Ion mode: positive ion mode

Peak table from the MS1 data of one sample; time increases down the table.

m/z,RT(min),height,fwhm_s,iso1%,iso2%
126.971,7.38,1.7e1,14,-,-
108.521,7.38,1.4e1,18,-,-
158.013,7.38,1.3e1,7,-,-
144.968,7.38,1.3e1,8,-,-
111.978,7.40,8.1e0,7,-,-
153.971,7.41,1.3e1,13,-,-
161.970,7.41,7.1e0,7,-,-
128.958,7.43,2.4e1,22,-,-
181.936,7.43,1.9e1,8,-,-
343.895,7.43,3.7e0,7,-,-
159.974,7.45,1.5e1,16,-,-
102.966,7.45,1.0e1,16,-,-
258.903,7.46,1.6e1,6,-,-
265.885,7.46,8.2e0,9,-,-
184.935,7.48,1.6e1,10,-,-
171.155,7.48,1.0e1,9,-,-
291.908,7.48,1.0e1,7,-,-
262.901,7.48,7.1e0,9,-,-
109.518,7.48,6.2e0,4,-,-
185.934,7.50,2.2e1,13,-,-
156.996,7.52,2.0e1,12,-,-
184.939,7.52,1.7e1,7,-,-
189.938,7.53,1.3e1,7,-,-
211.438,7.53,1.0e1,10,-,-
297.886,7.53,6.1e0,8,-,-
331.836,7.53,5.1e0,9,-,-
297.096,7.55,1.8e1,9,-,-
111.527,7.55,6.1e0,11,-,-
263.906,7.57,9.1e0,11,-,-
135.978,7.58,2.3e1,16,-,-
300.874,7.58,1.1e1,15,-,-
391.308,7.60,1.3e1,11,-,-
155.980,7.60,1.3e1,5,-,-
102.012,7.60,5.3e0,12,-,-
221.097,7.60,5.1e0,5,-,-
297.099,7.62,1.6e1,8,-,-
124.963,7.63,1.2e1,6,-,-
118.969,7.63,8.1e0,5,-,-
100.476,7.63,8.0e0,22,-,-
179.078,7.63,5.1e0,7,-,-
